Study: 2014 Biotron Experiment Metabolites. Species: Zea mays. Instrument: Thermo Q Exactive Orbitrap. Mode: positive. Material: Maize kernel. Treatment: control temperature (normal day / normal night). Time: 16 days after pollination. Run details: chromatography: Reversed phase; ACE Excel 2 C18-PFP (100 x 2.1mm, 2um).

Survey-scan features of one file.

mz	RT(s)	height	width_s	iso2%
146.4997	569	9.6e4	19	-
70.0132	569	2.6e5	3	-
111.5413	570	1.0e6	257	-
185.0236	570	4.0e5	240	-
191.1278	570	2.1e5	8	-
120.0450	570	1.0e5	3	-
91.0251	570	9.2e4	5	-
112.0377	570	8.7e4	2	-
213.1100	570	6.1e5	9	-
250.1417	570	1.2e5	4	-
102.0623	571	2.6e5	5	-
73.5324	571	1.5e5	5	-
251.1618	571	9.2e5	4	-
211.1694	571	2.5e5	4	-
165.0418	571	1.9e5	209	-
99.0145	572	1.3e5	9	-
104.5325	573	1.4e5	6	-
91.0282	573	4.5e5	3	-
102.0621	573	2.7e5	7	-
83.5176	573	1.7e5	4	-
101.0608	573	1.1e5	10	-
82.0229	573	3.5e5	11	-
123.5507	573	1.1e5	13	-
296.9711	573	1.0e5	158	-
73.5325	574	1.4e5	11	-
88.0765	574	1.0e6	394	-
70.0132	574	2.6e5	7	-
89.5072	575	1.0e6	2	-
216.1599	575	1.5e5	4	-
83.5175	575	1.1e5	3	-
224.1625	575	8.8e4	4	-
202.1805	576	9.1e4	4	-
429.1432	576	1.3e5	4	-
198.1490	576	1.2e5	5	-
364.1642	576	1.1e5	3	-
389.2511	576	9.1e4	4	-
362.2170	576	8.6e5	4	-
367.1731	576	6.6e5	4	-
135.1172	576	3.6e5	4	-
177.1275	576	1.3e5	3	-
389.1547	576	9.3e4	4	-
206.0816	577	3.5e5	4	-
228.0630	577	2.5e5	4	-
163.5444	577	9.2e4	4	-
112.5202	577	8.8e4	2	-
102.0235	579	2.6e5	5	-
70.0132	580	2.7e5	3	-
83.5176	580	1.5e5	8	-
91.0252	580	1.1e5	4	-
102.0127	580	1.0e5	4	-
89.5073	581	1.0e6	6	-
91.0282	581	4.5e5	11	-
82.0198	581	9.3e4	11	-
242.1308	582	9.9e4	8	-
104.0308	582	1.5e6	252	-
123.0554	582	9.9e4	25	-
180.0446	583	1.0e5	213	-
89.5073	583	9.9e5	3	-
70.0132	583	2.7e5	3	-
99.0145	585	1.3e5	6	-
102.0127	585	9.9e4	6	-
103.0322	585	4.6e5	240	-
102.0068	585	2.7e5	3	-
70.0132	585	2.5e5	2	-
70.0132	586	2.7e5	2	-
73.5324	586	1.2e5	5	-
103.5324	586	1.1e5	32	-
102.0231	587	2.7e5	4	-
265.1886	587	1.0e5	4	-
91.0282	588	4.3e5	3	-
220.1310	588	4.7e5	4	-
70.0132	588	2.6e5	2	-
198.1489	588	2.3e5	4	-
156.0679	589	9.4e4	11	-
99.0142	589	8.8e4	2	-
147.0624	590	5.0e5	15	-
167.5757	590	3.1e5	13	-
91.0282	591	4.2e5	10	-
411.0818	591	1.4e5	4	-
83.5176	591	1.1e5	2	-
82.0228	591	3.4e5	13	-
123.5507	592	1.1e5	10	-
99.0145	592	1.2e5	5	-
166.0522	592	9.9e4	5	-
70.0132	593	2.6e5	4	-
89.5073	593	9.0e5	1	-
233.0788	593	7.5e5	5	-
167.1181	593	2.2e5	6	-
111.5196	593	1.6e5	224	-
149.0600	593	1.5e5	4	-
211.0967	594	1.2e5	4	-
102.0561	595	1.1e5	6	-
102.0607	595	1.5e5	3	-
102.0616	595	2.8e5	6	-
83.5176	595	1.4e5	5	-
89.5072	596	9.6e5	2	-
209.0428	596	8.8e4	212	-
70.0132	596	2.8e5	4	-
112.5202	597	9.5e4	5	-
89.5072	598	9.4e5	2	-
82.0229	598	3.7e5	12	-
130.0654	598	1.3e5	5	-
83.5176	598	1.2e5	2	-
176.0707	598	1.2e6	4	-
102.0568	599	9.7e4	6	-
83.5176	600	1.1e5	2	-
89.5073	601	9.8e5	5	-
102.0128	601	1.2e5	7	-
123.0554	601	8.8e4	2	-
73.5324	602	1.4e5	6	-
339.1338	602	9.9e4	4	-
151.0225	602	1.2e5	151	-
119.0258	602	9.5e4	146	-
91.0282	603	4.4e5	8	-
83.5176	605	1.4e5	5	-
152.0166	605	1.1e5	7	-
73.5324	605	1.5e5	5	-
89.5072	606	9.4e5	5	-
70.0132	606	2.3e5	1	-
104.5325	607	1.4e5	83	-
264.1572	607	1.6e5	4	-
112.5201	607	9.7e4	3	-
222.1467	608	5.2e5	14	-
82.0228	608	3.3e5	6	-
90.5074	608	1.6e5	18	-
83.5176	608	1.2e5	4	-
91.0282	609	4.2e5	8	-
89.5072	609	9.4e5	2	-
230.1750	609	2.3e5	4	-
212.1647	609	1.4e5	4	-
252.1569	609	9.4e4	4	-
208.0394	610	1.0e6	274	-
200.1649	610	3.8e5	14	-
123.0554	610	8.8e4	4	-
73.5324	610	1.4e5	4	-
169.1226	610	1.3e5	26	-
151.1118	610	1.3e5	25	-
70.0132	611	2.5e5	3	-
83.5176	611	1.3e5	6	-
216.1961	611	2.2e5	4	-
238.1780	611	1.3e5	4	-
195.1382	613	8.8e5	4	-
135.1172	614	2.1e5	5	-
89.5072	614	1.0e6	6	-
123.0554	614	8.8e4	9	-
110.5224	615	8.7e5	9	-
154.0135	615	1.8e5	157	-
315.1135	616	8.7e4	4	-
102.0120	616	1.0e5	5	-
289.6415	617	2.7e5	3	-
269.1280	617	9.7e5	4	-
480.2567	617	6.2e5	4	4
308.2224	617	5.0e5	4	-
458.2748	617	3.9e5	4	-
248.6145	617	1.9e5	4	-
73.5324	617	1.4e5	14	-
83.5176	617	1.2e5	4	-
475.3014	617	1.0e5	5	-
102.0610	617	2.3e5	2	-
153.0625	618	1.1e5	4	-
219.1469	618	1.1e5	4	-
89.5072	618	8.2e5	1	-
131.5528	619	3.0e5	201	-
70.0132	619	2.7e5	7	-
102.0065	619	2.2e5	4	-
156.0860	619	1.5e5	4	-
191.1642	619	8.1e5	4	-
90.5074	620	1.3e5	3	-
115.1121	620	1.2e5	4	-
99.0144	620	1.1e5	4	-
89.5072	621	9.0e5	3	-
91.0282	622	3.9e5	9	-
70.0132	622	2.3e5	4	-
123.5507	622	1.2e5	62	-
83.5176	624	1.1e5	2	-
90.5074	624	1.3e5	3	-
495.1774	625	2.2e5	4	-
99.0143	625	9.1e4	3	-
89.5073	626	9.7e5	4	-
287.5787	626	1.6e5	4	-
517.1584	626	1.2e5	5	-
82.0228	626	3.4e5	16	-
90.5074	626	1.4e5	2	-
102.0128	626	1.1e5	10	-
83.5175	626	1.1e5	3	-
99.0145	627	1.1e5	5	-
90.5074	628	1.5e5	5	-
89.5072	628	8.5e5	4	-
124.5440	628	4.5e5	209	-
91.0282	628	3.7e5	7	-
70.0132	628	2.3e5	5	-
73.5324	628	1.4e5	2	-
234.1463	629	2.0e5	4	-
212.1646	629	1.3e5	4	-
193.1588	629	1.2e5	7	-
70.0131	630	2.1e5	3	-
83.5174	630	1.1e5	2	-
211.1693	630	9.0e4	9	-
251.1616	631	2.0e5	8	-
123.0554	631	9.7e4	13	-
102.0457	631	2.1e5	5	-
73.5324	632	1.3e5	4	-
102.0125	632	1.1e5	11	-
102.0063	632	1.9e5	7	-
91.0281	633	3.6e5	2	-
90.5074	633	1.1e5	3	-
83.5176	633	1.1e5	3	-
123.0555	634	9.8e4	5	-
89.5072	634	8.7e5	2	-
82.0229	634	3.4e5	10	-
70.0132	635	2.2e5	3	-
124.0397	635	9.3e4	278	-
99.0145	635	8.8e4	5	-
83.5176	635	1.2e5	9	-
91.0282	636	3.8e5	5	-
73.5325	637	1.2e5	6	-
110.5224	637	9.0e5	24	-
99.0143	637	9.6e4	2	-
70.0132	638	2.2e5	3	-
353.2304	638	1.3e5	6	-
295.2267	638	8.9e4	6	-
140.0109	639	3.2e5	375	-
205.6145	639	2.5e5	6	-
112.5201	639	9.0e4	5	-
136.0219	640	1.6e5	10	-
70.0132	640	2.4e5	13	-
102.0747	640	8.9e4	6	-
89.5073	641	8.1e5	9	-
155.1068	641	1.1e5	6	-
130.5221	641	1.0e5	82	-
226.1800	641	5.2e5	4	-
266.1724	641	3.1e5	4	-
244.1908	642	1.3e6	4	-
220.9349	642	1.9e5	212	-
427.2671	642	3.6e5	4	-
182.5991	642	1.2e5	5	-
121.0654	642	1.1e5	14	-
102.0611	642	2.2e5	3	-
83.5177	643	1.1e5	4	-
288.9220	644	1.2e5	235	-
73.5324	644	1.3e5	7	-
123.0554	644	1.0e5	8	-
91.0283	645	3.9e5	10	-
227.1642	645	8.7e4	4	-
82.0228	645	2.6e5	2	-
83.5175	647	1.0e5	1	-
91.0283	648	3.3e5	10	-
123.5456	648	1.4e5	62	-
73.5324	648	1.1e5	7	-
83.5175	649	8.9e4	2	-
102.0747	650	9.3e4	6	-
227.1257	650	9.1e4	4	-
89.5073	651	8.4e5	2	-
102.0068	651	2.4e5	4	-
83.5176	651	1.3e5	7	-
110.5224	652	8.2e5	7	-
236.1620	652	3.9e5	14	-
82.0228	652	3.1e5	12	-
214.1804	652	3.6e5	14	-
99.0144	653	9.5e4	2	-
112.5203	653	8.9e4	6	-
89.5073	654	7.8e5	4	-
70.0132	654	2.3e5	6	-
123.0554	654	8.8e4	6	-
326.2324	655	9.0e5	4	-
223.6200	655	2.8e5	4	-
123.5465	655	1.1e5	1	-
308.2216	655	9.8e4	3	-
110.5224	656	8.0e5	4	-
233.1625	656	9.1e4	5	-
239.0918	657	1.5e5	5	-
207.0651	657	9.4e4	5	-
90.5074	657	1.3e5	5	-
102.0747	657	1.0e5	3	-
91.0282	658	3.4e5	10	-
73.5324	659	1.1e5	10	-
110.5224	659	7.9e5	5	-
89.5072	659	7.4e5	2	-
70.0132	660	2.0e5	4	-
160.0704	660	1.3e5	4	-
82.0229	660	2.8e5	9	-
187.1265	661	1.2e5	6	-
123.5507	661	1.3e5	8	-
83.5175	661	1.0e5	2	-
193.9738	662	5.2e5	222	-
95.0453	662	2.6e5	1	-
99.0145	662	9.0e4	5	-
94.5463	663	2.6e5	74	-
123.0554	664	8.6e4	10	-
125.0964	664	1.0e5	8	-
163.1120	664	3.8e5	4	-
331.2484	664	3.4e5	4	-
295.2268	665	1.7e5	4	-
112.5202	665	8.8e4	6	-
89.5073	666	7.8e5	8	-
305.2088	667	3.4e5	6	-
248.1620	667	1.8e5	4	-
82.0228	667	2.7e5	2	-
226.1802	667	1.1e5	6	-
123.0554	668	9.4e4	12	-
90.5075	669	1.1e5	3	-
194.1183	669	8.8e4	78	-
81.5184	669	3.4e5	8	-
89.5072	670	7.0e5	3	-
83.5176	670	9.8e4	6	-
261.1098	670	3.8e5	5	-
205.6145	671	9.3e4	5	-
110.5224	671	7.9e5	22	-
331.2482	671	5.6e5	4	-
353.2302	671	3.0e5	5	-
226.1275	671	2.8e5	5	-
73.5324	671	1.2e5	5	-
327.1412	672	1.1e5	7	-
313.2370	672	1.0e5	5	-
427.2669	672	3.3e5	5	-
102.0611	673	1.8e5	2	-
89.5072	673	7.2e5	3	-
195.1747	674	1.2e6	4	-
177.1641	674	5.2e5	4	-
167.0965	674	1.9e5	4	-
192.1386	674	1.5e5	4	-
213.1849	674	1.1e5	4	-
199.1695	674	9.3e4	4	-
73.5325	674	8.9e4	1	-
83.5176	675	1.0e5	4	-
334.2349	675	1.9e5	17	-
163.1121	676	4.0e5	4	-
157.1225	676	8.7e4	5	-
89.5073	677	6.6e5	2	-
70.0132	677	1.9e5	10	-
82.0229	678	2.6e5	11	-
176.1396	679	9.8e4	120	-
102.0069	680	2.1e5	2	-
102.0609	680	1.5e5	1	-
90.5074	680	1.3e5	2	-
83.5176	680	9.6e4	3	-
102.0456	682	1.9e5	4	-
70.0132	682	1.7e5	5	-
102.0070	683	2.0e5	3	-
102.0611	684	1.8e5	2	-
83.5176	684	9.5e4	4	-
123.0555	684	9.0e4	6	-
215.1642	685	1.2e5	5	-
73.5325	685	1.3e5	21	-
110.5225	686	7.0e5	7	-
130.5096	687	2.4e5	34	-
352.2459	687	9.3e4	5	-
94.5475	687	1.5e5	67	-
260.1683	688	1.1e5	7	-
70.0133	688	1.7e5	8	-
228.1965	689	1.3e6	15	-
81.5185	689	3.0e5	4	-
123.0555	689	8.8e4	4	-
102.0618	689	2.0e5	3	-
158.1543	690	3.3e5	5	-
82.0228	690	2.4e5	3	-
250.1779	690	1.1e6	16	-
90.5074	690	1.2e5	3	-
229.1994	691	1.7e5	14	-
83.5177	691	9.7e4	6	-
186.1858	691	5.0e5	7	-
247.1786	691	1.9e5	4	-
225.1963	692	1.9e5	5	-
89.5074	692	6.1e5	9	-
110.5225	693	6.7e5	4	-
269.2115	693	1.3e5	10	-
130.0656	694	1.2e6	4	-
110.5226	695	6.4e5	4	-
279.0942	696	4.7e5	4	-
301.0755	696	1.8e5	4	-
82.0229	697	2.4e5	8	-
177.1642	697	1.3e5	5	-
73.5325	697	9.8e4	1	-
89.5074	697	6.2e5	3	-
365.2778	700	2.1e5	5	-
73.5325	700	8.7e4	3	-
343.2964	700	3.1e5	5	-
102.0554	700	8.8e4	11	-
195.1383	700	8.8e4	5	-
89.5074	701	6.2e5	4	-
110.5226	701	5.9e5	3	-
90.5075	701	1.3e5	6	-
102.0619	701	1.8e5	7	-
192.5839	701	1.6e5	5	-
70.0133	701	1.5e5	6	-
316.2850	701	1.1e5	4	-
73.5325	701	8.9e4	3	-
172.0706	702	5.5e5	5	-
205.1228	702	1.0e6	5	-
223.1335	703	5.8e5	5	-
102.0459	703	2.1e5	12	-
240.1961	703	1.7e5	5	-
159.0808	703	1.5e5	5	-
131.0860	703	1.2e5	6	-
83.0696	703	9.5e4	8	-
262.1784	703	2.7e5	5	-
90.5075	703	1.2e5	2	-
177.0914	703	2.2e5	5	-
82.0229	703	2.1e5	24	-
127.1123	704	4.5e5	7	-
